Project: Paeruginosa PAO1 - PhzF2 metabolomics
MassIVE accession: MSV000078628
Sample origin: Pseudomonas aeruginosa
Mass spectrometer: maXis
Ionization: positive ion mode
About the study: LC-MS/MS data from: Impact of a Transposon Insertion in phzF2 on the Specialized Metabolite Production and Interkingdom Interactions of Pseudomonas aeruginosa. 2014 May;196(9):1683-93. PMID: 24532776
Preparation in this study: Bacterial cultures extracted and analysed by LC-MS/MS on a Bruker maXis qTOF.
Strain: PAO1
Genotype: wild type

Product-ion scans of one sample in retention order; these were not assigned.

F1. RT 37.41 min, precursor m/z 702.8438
Dominant [> 60 %]: 226.9526 | Major [25–60 %]: 362.9268 | Minor [5–25 %]: 158.0163	158.9641	223.0600	227.9586	228.9602	285.0054	294.9404	339.2872	341.3013	355.0707	356.0616	363.9392	371.0978	429.0964	430.9172	521.4213	563.5408 | Trace [≤ 5 %]: 121.1028	142.0329	149.0478	149.1266	153.1232	158.0912	177.1202	184.0714	261.2658	265.2599	280.2629	297.0801	301.0641	303.8964	340.3091	445.1185	561.5135

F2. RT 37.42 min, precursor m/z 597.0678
Dominant [> 60 %]: 226.9528	595.3820 | Major [25–60 %]: 158.9639	184.0755	191.9354	329.2185	341.3056	367.3138	425.3262	437.3141	525.5525	576.0940

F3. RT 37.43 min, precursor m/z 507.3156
Dominant [> 60 %]: 170.0965	173.0814	235.1454	371.1499	437.2383 | Major [25–60 %]: 177.1149	247.0435	438.2484

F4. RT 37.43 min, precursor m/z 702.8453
Dominant [> 60 %]: 226.9529 | Major [25–60 %]: 362.9289 | Minor [5–25 %]: 111.1194	158.9656	223.0649	225.0421	282.1903	294.9385	308.2994	339.2940	341.0118	355.0754	356.0766	371.1029	373.1292	430.9142	521.4117	563.5395	564.5460	565.5381 | Trace [≤ 5 %]: 97.1048	130.1589	159.9694	184.0755	219.2185	225.2536	239.0829	281.0552	281.2892	284.0439	285.0103	296.9520	358.0626	361.8769	429.0905	507.4052

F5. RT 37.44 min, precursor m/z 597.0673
Dominant [> 60 %]: 226.9517	595.3869 | Major [25–60 %]: 158.9633	213.0069	334.2560	431.9167	577.1440	578.0950

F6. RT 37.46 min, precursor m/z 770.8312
Dominant [> 60 %]: 184.0732 | Minor [5–25 %]: 158.9624	185.0750	226.9531	294.9425	362.9281	430.9094 | Trace [≤ 5 %]: 135.0079	146.9800	164.0134	227.9517	233.2221	312.2478	363.9335	371.2799	498.3177	498.9047	564.5356	585.5243	587.5388	627.5461	629.5632	704.8817	710.4971	711.3961	711.5083	711.5597	713.5449	767.4776

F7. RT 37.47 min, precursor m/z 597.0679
Dominant [> 60 %]: 595.3777 | Major [25–60 %]: 193.0332	226.9495	267.0049 | Minor [5–25 %]: 197.0095	283.2633	578.0948

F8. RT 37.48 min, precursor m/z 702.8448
Dominant [> 60 %]: 226.9513 | Major [25–60 %]: 158.9653	362.9242 | Minor [5–25 %]: 113.1354	121.1006	127.1474	136.1191	149.0635	169.2054	171.1456	184.0722	223.0668	224.0650	225.2608	226.2632	227.0325	227.9628	282.0531	294.9370	308.3066	339.2919	355.0696	356.0742	358.0652	359.0271	363.9245	365.1255	371.1045	373.1058	429.0961	430.9116	431.1099	521.4106	563.5418	564.5328	665.6026

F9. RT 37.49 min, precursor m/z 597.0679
Dominant [> 60 %]: 226.9547	595.3812 | Major [25–60 %]: 90.9737	135.1187	156.0675	164.9824	209.1904	227.2032	426.3228	487.9453

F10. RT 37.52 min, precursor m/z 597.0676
Dominant [> 60 %]: 226.9541	595.3796 | Major [25–60 %]: 133.0855	144.0732	149.1337	158.9634	193.0662	228.9960	256.2534	391.3836 | Minor [5–25 %]: 175.0961	207.1735	243.1644	312.2195	577.1139

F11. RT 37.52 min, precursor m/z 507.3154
Dominant [> 60 %]: 104.9938	142.0587	163.0750	165.0845	171.0675	180.1096	193.0193	200.0999	235.1328	302.2137	371.1762	377.2112	381.1741	437.2508	504.3703	505.3418

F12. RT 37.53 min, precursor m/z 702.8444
Dominant [> 60 %]: 226.9519	362.9268	371.1017	430.9160	563.5374 | Major [25–60 %]: 339.2880 | Minor [5–25 %]: 158.9667	205.1977	221.0863	223.0633	227.9588	294.9374	307.3095	340.3017	360.0328	361.2185	363.9235	364.2669	364.9321	372.0907	373.0974	374.0912	429.1603	431.9220	445.1135	446.1202	448.1116	498.9013	505.3016	521.4127	561.5223	562.5291	564.5457	565.5533	566.8875	634.8846
